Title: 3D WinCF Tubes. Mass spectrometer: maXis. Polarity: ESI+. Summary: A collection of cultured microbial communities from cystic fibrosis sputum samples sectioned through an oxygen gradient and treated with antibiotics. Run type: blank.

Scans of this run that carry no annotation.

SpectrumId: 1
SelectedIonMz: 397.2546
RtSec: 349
peak_mz: [382.208,323.187,299.090,293.063,268.122,267.118,220.169,219.172,205.115,189.088,184.067,175.112,163.109,159.078,150.064,149.057,140.083,125.040,107.045,101.052,83.899,83.044]
h: [12,24,12,13,12,100,22,65,14,12,11,14,42,11,14,27,11,14,64,12,11,12]

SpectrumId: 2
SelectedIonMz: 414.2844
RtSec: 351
peak_mz: [314.147,268.122,267.120,265.081,259.082,255.950,228.091,220.180,219.172,207.107,205.123,194.939,164.110,163.106,161.078,149.060,136.003,121.069,108.044,107.044,101.051,83.042]
h: [10,10,100,12,9,10,10,17,23,9,11,9,11,48,10,18,9,9,19,31,12,11]

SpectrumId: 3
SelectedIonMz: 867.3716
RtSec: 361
peak_mz: [456.172,455.168,454.168,453.168]
h: [3,14,30,100]

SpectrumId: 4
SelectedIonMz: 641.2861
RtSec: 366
peak_mz: [525.273,438.200,437.197,434.755,434.691,434.184,434.117,368.147,367.651,367.147,310.105,300.110,278.099,242.081,237.086,233.071,230.140,187.062,166.061,162.102,144.019,119.081]
h: [10,14,34,11,23,60,9,10,38,79,10,100,11,11,10,47,22,11,9,10,13,16]

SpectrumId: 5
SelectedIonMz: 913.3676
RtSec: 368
peak_mz: [562.179,518.159,517.164,505.294,501.166,500.205,500.162,499.264,499.162,497.239,497.145,496.242,496.161,489.178,471.176,455.188,438.195,437.194,436.677,415.236,277.079,119.080]
h: [6,6,6,7,8,11,39,8,100,7,21,6,11,7,11,6,50,88,7,6,8,6]

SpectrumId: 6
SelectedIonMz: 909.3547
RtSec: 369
peak_mz: [867.362,821.131,513.162,500.170,499.161,498.201,497.332,497.148,496.163,495.151,493.137,492.128,491.128,490.150,489.133,472.155,453.157,438.198,437.263,437.193,368.125,135.075]
h: [5,6,5,11,27,5,5,7,5,20,11,6,15,4,7,5,7,30,6,100,4,6]

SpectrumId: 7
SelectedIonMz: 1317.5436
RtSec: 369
peak_mz: [1006.249,906.339,905.333,904.347,903.341,868.371,867.341,799.071,692.170,509.140,508.139,507.155,498.281,495.152,493.129,492.174,492.142,491.133,490.132,489.194,489.134,437.188]
h: [8,13,24,10,29,14,8,11,8,9,8,10,11,14,9,9,15,18,23,8,100,9]

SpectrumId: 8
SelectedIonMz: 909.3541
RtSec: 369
peak_mz: [810.259,509.172,504.098,499.165,496.158,495.822,495.159,495.149,493.157,492.133,491.134,490.136,471.158,439.198,438.194,437.194,398.392,328.795,296.114,214.843,165.084,119.075]
h: [6,8,7,29,7,7,8,13,6,20,22,14,8,8,33,100,7,9,7,7,7,6]

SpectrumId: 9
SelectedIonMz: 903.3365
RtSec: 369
peak_mz: [742.036,735.789,641.101,551.135,508.154,507.137,492.132,491.138,490.140,489.136,487.263,471.172,453.168,448.327,438.194,437.194,437.147,400.919,367.141,351.020,341.011,280.917]
h: [14,12,14,13,13,19,43,21,46,100,13,13,24,12,12,33,12,12,14,12,19,19]

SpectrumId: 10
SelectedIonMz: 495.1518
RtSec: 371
peak_mz: [439.208,438.200,437.288,437.193,381.940,354.676,352.146,344.171,339.159,337.047,336.182,300.116,267.908,235.201,229.887,201.000,192.937,181.046,176.063,146.051,135.079,107.087]
h: [13,23,9,100,9,16,10,12,12,10,9,8,10,14,10,11,11,10,9,11,13,15]

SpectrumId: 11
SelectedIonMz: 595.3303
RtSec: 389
peak_mz: [595.331,541.263,539.266,537.242,451.216,357.164,354.169,353.164,336.163,335.153,334.981,323.164,321.131,320.116,318.152,317.140,308.822,297.097,266.079,251.095,227.761,85.120]
h: [33,8,11,7,7,7,21,50,16,100,7,14,9,7,7,9,8,9,7,9,10,7]

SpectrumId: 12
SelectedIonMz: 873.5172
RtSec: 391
peak_mz: [614.336,597.333,596.335,595.330,595.244,579.361,540.268,539.272,354.167,353.164,337.160,335.150]
h: [7,10,30,100,3,5,4,8,5,8,3,15]

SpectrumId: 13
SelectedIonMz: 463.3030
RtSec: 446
peak_mz: [463.303,461.261,397.191,392.884,371.301,351.154,317.196,314.179,269.224,266.134,265.279,262.956,244.135,235.055,230.135,223.147,213.903,185.094,168.031,127.035,112.050,105.066]
h: [100,8,11,9,8,9,9,8,9,8,9,9,9,9,11,9,8,12,10,10,10,11]

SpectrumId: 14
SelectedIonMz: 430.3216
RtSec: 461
peak_mz: [430.321,414.283,396.949,353.180,333.204,316.099,310.133,294.249,240.126,233.190,198.970,185.010,183.025,181.043,173.139,163.042,145.046,133.922,102.086,101.014]
h: [100,11,10,10,11,18,13,12,17,13,13,13,17,20,20,16,26,18,19,13]

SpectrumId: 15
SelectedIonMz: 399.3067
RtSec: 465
peak_mz: [399.304,397.290,355.200,350.090,344.223,339.149,275.107,199.082,184.069,182.993,161.098,153.058,137.055,128.068,125.058,123.041,119.079,109.059,108.085,105.064,86.088,80.941]
h: [100,13,14,13,13,15,12,12,24,13,14,15,15,12,13,13,16,16,17,15,26,18]

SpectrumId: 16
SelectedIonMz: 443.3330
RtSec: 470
peak_mz: [443.336,440.402,381.372,355.225,340.323,301.284,298.238,291.863,284.269,279.159,265.187,237.162,234.107,208.125,193.086,191.028,181.121,162.945,151.073,142.939,121.099,102.084]
h: [100,11,11,11,10,11,12,13,11,21,11,11,13,11,11,13,17,10,10,10,14,11]

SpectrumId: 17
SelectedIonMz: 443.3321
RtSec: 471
peak_mz: [443.332,440.444,341.310,339.218,309.276,300.284,290.994,264.282,252.066,250.075,211.060,205.167,189.934,186.126,180.957,177.016,163.106,135.114,124.068,104.042,95.078,94.071]
h: [100,10,12,11,10,11,10,11,10,10,11,13,12,12,12,13,11,12,10,15,13,15]

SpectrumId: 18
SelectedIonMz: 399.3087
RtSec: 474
peak_mz: [399.308,397.234,357.185,351.180,345.242,343.220,302.248,296.223,264.265,237.071,223.096,218.104,215.020,203.094,184.073,165.049,163.103,163.047,153.123,131.990,109.059,105.062]
h: [100,9,7,7,7,10,6,14,9,14,9,13,7,6,13,13,10,10,18,8,13,7]

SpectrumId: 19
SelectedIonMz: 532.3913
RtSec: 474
peak_mz: [532.392,527.619,494.022,463.920,458.401,413.256,365.204,335.237,330.242,329.199,328.687,313.274,311.216,309.245,306.340,295.164,267.124,250.978,236.160,164.924,161.114,157.122]
h: [100,11,13,12,10,12,13,14,9,12,10,9,10,10,10,12,10,15,10,10,15,22]

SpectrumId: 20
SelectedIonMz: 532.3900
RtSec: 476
peak_mz: [532.385,530.829,509.091,475.305,417.181,392.289,391.904,377.247,359.096,338.208,335.255,328.201,313.197,282.162,251.082,202.092,196.006,180.012,129.135,113.128,105.066,98.055]
h: [100,27,32,28,32,31,33,33,30,33,31,33,28,27,27,45,32,31,36,27,28,35]

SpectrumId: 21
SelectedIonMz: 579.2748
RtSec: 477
peak_mz: [579.276,576.414,561.268,548.785,519.291,410.255,408.172,399.217,312.248,290.168,253.134,251.096,233.157,233.072,226.135,193.180,185.059,147.069,123.072,119.087,97.980,97.099]
h: [100,9,17,11,18,9,9,12,10,10,10,13,10,11,9,9,9,10,9,22,9,10]

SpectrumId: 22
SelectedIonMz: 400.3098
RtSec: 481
peak_mz: [400.312,396.687,366.405,366.178,357.203,346.265,311.159,296.287,279.280,264.273,259.082,226.171,220.886,208.095,200.999,194.048,184.068,177.064,172.089,160.068,124.995,121.060]
h: [100,19,19,18,20,30,19,20,20,23,18,21,20,23,18,20,18,19,24,21,26,18]

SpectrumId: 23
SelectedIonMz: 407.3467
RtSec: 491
peak_mz: [353.307,339.166,334.715,327.319,317.245,314.027,296.124,293.962,285.964,264.264,254.248,223.058,191.182,191.108,190.161,185.075,184.070,171.092,133.973,130.051,115.049,98.982]
h: [11,10,10,9,13,12,10,10,9,26,12,12,12,10,12,10,100,11,10,10,11,13]

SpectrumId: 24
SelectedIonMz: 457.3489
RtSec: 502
peak_mz: [457.349,455.184,446.490,430.403,377.231,328.305,321.098,261.125,242.105,228.098,223.126,207.053,199.105,186.074,184.073,178.110,174.098,169.114,162.011,153.055,122.103,120.001]
h: [100,9,8,9,9,11,10,11,10,8,10,8,9,11,8,9,10,9,9,9,8,8]

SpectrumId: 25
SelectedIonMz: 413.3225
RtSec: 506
peak_mz: [413.323,396.778,375.172,359.239,311.181,264.258,257.131,210.053,189.047,185.083,184.069,155.102,151.069,147.050,143.080,135.077,132.978,119.082,107.081,95.078,93.065,87.094]
h: [100,9,7,7,8,6,6,9,7,7,22,6,8,12,7,11,7,6,6,7,11,8]

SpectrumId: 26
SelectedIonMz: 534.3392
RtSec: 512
peak_mz: [534.340,532.382,531.392,531.323,450.982,423.305,423.219,422.214,407.312,349.164,282.278,273.918,259.262,223.114,222.109,217.080,213.072,197.093,190.016,151.088,124.086,123.080]
h: [100,7,6,6,6,8,7,33,6,8,7,6,7,7,11,7,7,7,7,6,7,8]

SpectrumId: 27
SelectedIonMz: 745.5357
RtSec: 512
peak_mz: [743.555,711.337,680.413,679.416,677.428,633.578,606.561,605.557,603.533,527.295,353.273,337.276,323.185,219.176,186.069,185.070,184.070,131.028,127.125,89.101,86.093,79.946]
h: [6,6,21,37,6,6,9,6,6,7,7,7,15,8,7,17,100,6,7,13,6,6]

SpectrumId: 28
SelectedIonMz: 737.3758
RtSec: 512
peak_mz: [737.372,681.434,680.423,679.420,623.050,563.518,543.294,524.340,520.710,495.064,421.252,420.191,390.370,340.104,323.182,309.293,286.182,266.267,255.197,184.069,158.008,123.116]
h: [6,13,38,100,6,9,6,6,7,7,7,7,6,6,6,6,8,7,6,24,6,9]

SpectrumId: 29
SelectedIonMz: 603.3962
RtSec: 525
peak_mz: [603.394,544.386,543.374,521.377,491.262,431.254,419.286,409.270,409.115,353.216,326.215,279.209,278.165,269.149,260.229,249.113,246.132,221.081,205.035,194.068,190.120,148.090]
h: [100,12,17,14,15,13,12,17,12,14,12,12,13,18,13,13,12,14,13,12,13,13]

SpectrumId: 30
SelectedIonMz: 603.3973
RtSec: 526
peak_mz: [603.394,545.384,543.384,521.400,431.251,409.269,387.263,382.267,361.220,360.165,335.219,289.197,283.977,279.207,267.140,253.244,234.114,223.138,173.092,171.139,124.081,110.068]
h: [100,16,31,24,24,40,15,15,25,14,15,14,16,17,15,18,15,15,14,16,15,14]

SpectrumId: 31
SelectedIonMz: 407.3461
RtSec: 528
peak_mz: [389.197,338.120,289.285,273.862,265.264,264.265,262.247,236.104,217.183,203.108,185.073,184.130,184.070,177.167,175.154,160.119,148.001,147.112,145.101,103.073,95.080,86.093]
h: [13,14,12,12,13,65,12,13,13,13,22,12,100,13,12,13,14,15,14,12,15,14]

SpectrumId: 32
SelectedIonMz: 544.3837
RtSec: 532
peak_mz: [525.006,486.282,485.278,434.259,419.352,365.190,354.219,346.266,324.173,264.115,225.075,225.019,208.067,207.062,197.078,189.055,179.066,173.956,163.116,161.058,151.075,133.061]
h: [15,22,18,16,17,15,14,16,14,35,100,16,17,53,21,26,31,16,23,45,30,21]

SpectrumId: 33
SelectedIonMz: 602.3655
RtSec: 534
peak_mz: [602.367,543.351,542.346,491.243,490.237,486.288,482.323,431.298,430.310,430.217,370.199,366.248,293.153,292.154,274.144,247.144,246.145,230.148,228.137,220.137,166.115,149.055]
h: [100,31,47,18,27,13,19,13,14,16,15,17,13,66,27,16,16,23,23,15,14,13]

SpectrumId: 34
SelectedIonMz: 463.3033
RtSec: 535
peak_mz: [463.302,402.270,402.194,351.180,258.012,257.166,255.099,251.949,247.245,243.139,239.092,216.179,183.047,182.048,162.044,151.069,141.127,137.067,131.082,115.030,111.065,93.067]
h: [100,11,14,21,11,14,10,11,13,14,12,13,10,10,11,11,10,12,9,12,10,12]

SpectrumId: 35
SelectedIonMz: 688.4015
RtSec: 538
peak_mz: [688.398,686.435,685.437,629.415,628.376,607.419,516.272,420.961,394.256,356.226,348.173,338.184,326.155,318.166,292.162,254.151,211.048,184.070,161.056,129.053,117.075,89.053]
h: [100,38,35,25,17,22,25,17,14,19,14,14,15,42,14,14,16,19,30,14,15,16]

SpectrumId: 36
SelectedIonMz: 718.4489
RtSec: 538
peak_mz: [718.448,716.449,660.434,658.438,605.553,577.518,575.496,546.312,488.321,417.331,330.191,314.172,288.150,259.105,185.069,184.071,172.087,164.923,121.099,114.996,109.096,96.922]
h: [83,18,14,26,15,12,15,11,9,10,9,11,12,9,14,100,9,9,9,9,9,9]

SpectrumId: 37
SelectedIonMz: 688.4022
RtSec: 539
peak_mz: [688.404,686.435,685.440,629.420,628.385,627.420,576.284,568.354,548.478,378.195,336.185,319.242,318.171,314.282,307.221,300.197,275.150,173.092,171.082,166.095,119.080,95.080]
h: [100,18,50,13,31,12,18,20,12,13,19,12,25,12,13,16,14,12,12,12,13,13]

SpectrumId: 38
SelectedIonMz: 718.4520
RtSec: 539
peak_mz: [718.454,716.437,659.432,605.553,578.396,577.524,576.493,555.891,440.224,373.299,352.167,343.169,340.281,335.189,334.159,320.233,309.126,207.045,193.086,184.070,124.996,97.058]
h: [33,13,7,16,7,16,7,7,8,9,8,8,7,7,9,7,11,8,8,100,9,8]

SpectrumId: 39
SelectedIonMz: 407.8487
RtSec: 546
peak_mz: [406.270,405.325,319.270,297.168,285.114,264.922,264.321,264.266,213.095,184.095,184.069,176.068,163.141,145.962,133.083,124.035,119.095,106.069,96.077,94.067,86.091,74.878]
h: [13,13,13,12,11,12,12,47,14,20,100,11,10,11,13,11,11,12,11,13,29,15]

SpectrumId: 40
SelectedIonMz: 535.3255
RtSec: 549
peak_mz: [535.324,533.466,533.338,478.324,425.202,389.303,365.192,335.155,294.990,294.130,285.133,282.278,267.147,265.017,233.115,215.082,214.081,213.072,210.924,208.132,167.062,103.034]
h: [100,23,20,20,34,20,21,20,20,20,22,22,21,21,20,31,39,65,28,20,36,24]

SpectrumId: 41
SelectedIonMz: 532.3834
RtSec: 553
peak_mz: [424.214,423.194,381.249,331.231,285.126,276.115,214.077,213.074,211.058,207.059,204.133,195.063,193.046,175.030,170.964,169.094,168.040,167.066,162.049,149.054,121.055,107.081]
h: [13,22,19,19,16,14,21,100,18,13,19,15,50,23,17,14,16,28,14,49,17,13]

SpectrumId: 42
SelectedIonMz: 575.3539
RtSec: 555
peak_mz: [575.353,573.420,573.393,516.334,465.247,463.222,462.285,404.732,404.216,403.204,372.067,357.252,351.105,311.191,269.108,251.089,236.239,233.081,205.083,187.089,179.106,95.043]
h: [100,16,21,25,23,26,20,14,17,51,14,15,13,13,22,66,15,23,36,14,13,13]

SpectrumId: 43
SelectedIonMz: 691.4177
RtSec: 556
peak_mz: [691.417,689.430,628.406,502.264,484.226,448.192,447.186,399.944,349.179,287.128,280.124,279.167,279.121,239.104,208.121,207.130,179.117,171.185,149.055,138.076,132.085,101.094]
h: [100,4,3,3,3,3,3,3,3,3,8,3,5,3,3,3,3,4,5,4,3,3]

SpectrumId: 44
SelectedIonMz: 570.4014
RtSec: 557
peak_mz: [309.049,281.237,262.141,254.058,253.108,252.088,251.087,237.913,236.162,235.142,234.912,233.082,223.094,221.111,221.037,207.084,205.083,189.092,176.062,170.188,133.096,84.074]
h: [8,9,12,9,10,10,100,10,12,8,8,13,18,9,8,9,19,18,9,9,10,8]

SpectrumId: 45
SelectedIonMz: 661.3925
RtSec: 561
peak_mz: [661.395,659.440,658.426,607.385,600.427,551.338,521.254,495.259,381.222,364.180,341.157,339.141,325.079,285.098,281.130,265.081,215.184,185.077,173.045,162.044,132.099,110.066]
h: [100,27,23,25,11,30,10,12,18,10,10,12,10,13,10,13,11,10,11,10,10,10]

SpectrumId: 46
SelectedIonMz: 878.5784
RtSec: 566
peak_mz: [878.574,749.425,732.414,731.416,694.365,693.361,689.644,675.357,638.304,637.300,619.289,583.361,582.243,581.240,564.242,563.228,549.332,528.306,527.299,472.242,471.237,415.175]
h: [20,20,25,27,22,15,30,19,26,58,35,21,30,40,17,23,15,44,100,29,79,64]

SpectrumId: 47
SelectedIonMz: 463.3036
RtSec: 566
peak_mz: [463.304,408.268,389.303,352.217,352.179,351.176,350.198,291.012,271.184,249.139,237.184,225.069,218.080,213.935,212.092,210.791,205.093,157.102,154.171,139.033,133.070,129.083]
h: [100,12,8,10,11,46,11,8,10,10,12,9,9,11,10,10,9,9,9,10,11,10]

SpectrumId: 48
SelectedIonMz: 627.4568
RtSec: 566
peak_mz: [625.418,463.308,364.210,309.153,308.148,306.133,290.135,288.118,278.143,269.099,266.136,262.142,260.122,251.090,244.130,234.145,233.078,232.129,216.137,184.070,183.061,101.065]
h: [10,13,16,18,100,11,19,20,11,16,71,24,10,26,32,11,11,10,13,12,18,18]

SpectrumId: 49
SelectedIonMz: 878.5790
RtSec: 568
peak_mz: [749.424,732.421,731.419,693.362,689.638,676.365,637.301,619.290,583.367,582.246,581.239,563.229,528.301,527.301,472.243,471.239,416.178,415.247,415.177,259.169,207.996,184.068]
h: [15,16,30,16,17,17,40,27,19,17,47,26,16,100,11,62,19,14,87,12,15,15]

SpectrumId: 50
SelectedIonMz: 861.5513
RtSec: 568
peak_mz: [858.721,749.425,732.424,731.412,676.630,676.352,675.357,638.304,619.284,581.240,564.221,563.225,528.306,527.297,524.965,472.242,471.239,463.309,416.175,415.176,184.069,95.082]
h: [19,18,14,16,14,22,35,26,23,41,17,29,25,68,16,22,56,17,16,100,30,15]

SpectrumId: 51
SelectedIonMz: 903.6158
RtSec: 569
peak_mz: [603.523,509.289,465.416,465.316,464.308,463.384,463.303,459.310,387.986,320.145,184.069]
h: [3,3,4,14,42,7,100,5,3,4,7]

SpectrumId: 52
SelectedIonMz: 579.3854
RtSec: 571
peak_mz: [579.388,577.487,577.374,576.394,538.325,477.045,467.259,466.338,465.259,463.309,410.194,353.119,337.123,267.086,255.222,238.102,190.894,121.059,101.065,100.976,97.132,88.017]
h: [100,30,78,17,21,15,26,15,15,16,16,23,15,17,17,49,14,15,30,22,17,18]

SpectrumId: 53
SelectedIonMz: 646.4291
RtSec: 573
peak_mz: [646.430,644.415,589.371,587.401,586.406,585.393,584.389,532.289,472.266,346.165,320.146,302.138,283.115,280.154,265.105,262.136,246.143,241.108,234.144,223.094,205.087,177.085]
h: [85,100,13,15,19,16,22,10,24,9,34,13,37,26,17,10,16,19,33,33,9,11]

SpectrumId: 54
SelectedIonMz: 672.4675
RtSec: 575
peak_mz: [670.434,670.349,613.371,611.427,562.344,560.315,558.317,463.310,423.343,354.159,353.155,336.146,300.161,297.097,279.085,255.200,251.088,246.144,235.090,217.085,207.099,205.079]
h: [56,11,15,11,17,18,12,14,11,12,23,20,12,100,90,11,19,13,17,22,19,11]

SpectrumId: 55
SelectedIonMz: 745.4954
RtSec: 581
peak_mz: [745.492,687.507,686.468,685.475,684.506,682.461,606.543,605.553,603.534,477.319,331.153,301.277,185.075,184.070,157.107,137.104,124.082,123.116,118.082,116.068,111.115,95.082]
h: [13,7,9,17,8,6,10,22,11,14,7,6,20,100,8,7,6,7,6,6,7,8]

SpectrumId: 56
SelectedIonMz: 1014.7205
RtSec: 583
peak_mz: [897.566,563.352,562.398,561.395,560.392,559.378,558.379,478.320,477.318,259.166,254.135]
h: [3,21,10,46,100,5,19,6,22,3,4]

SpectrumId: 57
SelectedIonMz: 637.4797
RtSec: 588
peak_mz: [637.472,577.454,477.318,466.338,465.335,363.265,353.210,335.266,335.198,317.183,311.164,310.161,292.154,289.191,269.148,265.137,246.145,242.123,223.137,219.136,207.133,173.055]
h: [24,36,41,36,47,26,30,24,69,47,25,47,100,25,54,23,57,26,59,45,27,24]

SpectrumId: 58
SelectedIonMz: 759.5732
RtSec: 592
peak_mz: [757.497,698.474,393.287,392.283,391.334,391.281,279.159,213.111,184.070,124.081]
h: [6,4,3,35,4,100,6,4,52,3]

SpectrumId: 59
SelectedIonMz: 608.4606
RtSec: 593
peak_mz: [606.436,494.315,450.320,448.307,435.299,434.292,365.174,364.177,336.182,322.162,294.167,276.158,262.137,261.173,258.144,235.131,218.124,217.121,216.135,190.119,131.080,121.066]
h: [23,31,13,20,15,40,20,13,49,54,17,100,17,13,37,21,23,25,15,20,13,13]

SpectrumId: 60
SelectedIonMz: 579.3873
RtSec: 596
peak_mz: [579.387,577.488,577.374,524.317,523.319,522.310,489.218,468.267,467.256,465.250,409.273,393.184,333.963,313.158,253.115,211.042,208.960,184.891,170.028,140.062,119.089,115.079]
h: [100,6,38,5,12,5,6,10,20,11,6,7,6,7,5,6,6,5,6,6,6,5]

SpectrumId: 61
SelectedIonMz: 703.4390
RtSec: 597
peak_mz: [703.441,701.505,644.426,605.548,591.317,580.415,564.539,564.498,535.470,324.742,323.112,307.123,304.082,277.102,265.091,264.189,249.077,184.070,148.023,122.075,97.091,86.088]
h: [100,23,10,16,15,8,10,8,8,9,12,9,8,9,8,9,9,34,8,9,8,8]

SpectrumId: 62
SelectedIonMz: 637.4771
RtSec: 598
peak_mz: [637.484,578.462,577.458,553.428,466.333,465.340,441.295,424.282,423.288,391.251,381.274,364.260,354.209,353.205,335.198,311.160,307.195,270.151,269.151,251.142,227.107,223.143]
h: [29,27,32,23,39,46,22,18,37,20,37,17,20,27,26,33,24,19,100,19,18,40]

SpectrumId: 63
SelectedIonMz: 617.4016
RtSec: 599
peak_mz: [617.403,615.570,615.482,507.322,506.280,505.318,505.276,475.318,453.337,409.253,394.167,393.156,348.218,319.078,216.109,208.104,184.842,183.806,177.090,175.112,155.111,153.072]
h: [100,19,23,7,15,9,51,7,8,7,8,10,9,7,7,9,7,7,8,7,7,7]
